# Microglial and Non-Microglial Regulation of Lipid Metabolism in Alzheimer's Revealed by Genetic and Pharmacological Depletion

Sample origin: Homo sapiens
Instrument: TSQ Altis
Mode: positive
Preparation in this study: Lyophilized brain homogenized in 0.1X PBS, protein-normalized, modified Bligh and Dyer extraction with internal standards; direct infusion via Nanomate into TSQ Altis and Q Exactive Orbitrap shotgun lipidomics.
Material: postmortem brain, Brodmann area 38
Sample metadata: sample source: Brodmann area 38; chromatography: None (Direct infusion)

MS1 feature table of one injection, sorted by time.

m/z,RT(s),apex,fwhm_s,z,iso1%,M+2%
577.0,44,2.0e5,12,-,-,-
624.3,44,1.8e5,24,-,-,-
561.4,44,1.7e5,7,-,-,-
539.0,44,1.7e5,19,-,-,-
988.4,45,2.4e5,18,-,-,-
609.9,45,2.4e5,13,-,-,-
697.8,45,2.2e5,10,-,-,-
668.5,45,2.1e5,24,-,-,-
572.2,45,2.0e5,20,-,-,-
901.1,45,2.0e5,8,-,-,-
515.1,45,1.1e5,8,-,-,-
955.0,46,2.3e5,267,-,-,-
663.0,46,2.2e5,282,-,-,-
923.8,46,2.1e5,6,-,-,-
995.8,46,2.1e5,264,-,-,-
660.1,46,1.9e5,12,-,-,-
553.9,46,1.8e5,14,-,-,-
903.5,46,1.6e5,9,-,-,-
656.0,47,2.3e5,9,-,-,-
911.0,47,2.2e5,5,-,-,-
550.6,47,2.2e5,13,-,-,-
630.1,47,2.2e5,12,-,-,-
511.0,47,2.0e5,18,-,-,-
516.2,47,2.0e5,16,-,-,-
620.0,47,1.9e5,258,-,-,-
585.3,47,1.9e5,13,-,-,-
505.1,47,1.8e5,25,-,-,-
984.8,48,2.4e5,9,-,-,-
927.3,48,2.3e5,21,-,-,-
961.3,49,2.4e5,284,-,-,-
971.8,49,2.3e5,7,-,-,-
589.7,49,2.1e5,7,-,-,-
997.1,49,2.1e5,8,-,-,-
935.8,49,1.9e5,12,-,-,-
554.2,49,1.5e5,12,-,-,-
976.0,50,2.4e5,271,-,-,-
907.4,50,2.2e5,254,-,-,-
577.9,50,2.1e5,16,-,-,-
950.7,50,2.1e5,263,-,-,-
588.1,50,1.9e5,13,-,-,-
668.0,50,1.8e5,13,-,-,-
924.3,50,1.8e5,5,-,-,-
675.7,51,2.4e5,9,-,-,-
967.9,51,2.4e5,24,-,-,-
721.2,52,2.4e5,268,-,-,-
636.8,52,2.4e5,11,-,-,-
861.1,52,2.3e5,7,-,-,-
636.0,52,2.3e5,263,-,-,-
626.1,52,2.2e5,9,-,-,-
984.3,52,2.1e5,278,-,-,-
836.3,52,2.0e5,256,-,-,-
905.4,52,1.9e5,8,-,-,-
552.0,52,1.9e5,7,-,-,-
628.5,52,1.7e5,259,-,-,-
604.7,52,1.7e5,5,-,-,-
988.9,53,2.3e5,274,-,-,-
951.1,53,2.3e5,255,-,-,-
912.1,53,2.2e5,315,-,-,-
729.2,53,2.1e5,256,-,-,-
644.1,53,2.1e5,261,-,-,-
594.6,53,1.8e5,10,-,-,-
608.9,53,1.6e5,253,-,-,-
558.4,53,1.6e5,9,-,-,-
690.2,54,2.3e5,275,-,-,-
934.2,54,2.2e5,12,-,-,-
976.6,54,2.1e5,271,-,-,-
646.0,54,2.1e5,258,-,-,-
954.6,54,2.1e5,252,-,-,-
572.7,54,2.1e5,16,-,-,-
561.7,54,1.6e5,7,-,-,-
586.0,54,1.6e5,11,-,-,-
827.0,55,2.2e5,267,-,-,-
583.5,55,2.1e5,5,-,-,-
622.0,55,2.1e5,266,-,-,-
970.4,55,2.0e5,14,-,-,-
584.3,55,1.8e5,6,-,-,-
910.3,56,2.2e5,11,-,-,-
602.6,56,2.0e5,248,-,-,-
569.7,56,2.0e5,8,-,-,-
582.6,56,1.7e5,6,-,-,-
938.1,57,2.3e5,252,-,-,-
625.7,57,2.3e5,247,-,-,-
596.7,57,2.1e5,10,-,-,-
586.7,57,1.8e5,9,-,-,-
609.7,57,1.8e5,4,-,-,-
581.9,57,1.8e5,6,-,-,-
543.4,57,1.8e5,11,-,-,-
838.1,58,2.2e5,254,-,-,-
615.0,58,1.9e5,245,-,-,-
592.4,58,1.8e5,11,-,-,-
969.6,59,2.3e5,253,-,-,-
968.7,59,2.2e5,265,-,-,-
963.3,59,2.2e5,253,-,-,-
626.1,59,2.2e5,259,-,-,-
917.2,59,2.1e5,255,-,-,-
977.1,59,2.1e5,250,-,-,-
642.7,59,2.0e5,248,-,-,-
592.8,59,1.5e5,6,-,-,-
544.5,59,1.5e5,4,-,-,-
626.6,60,2.2e5,266,-,-,-
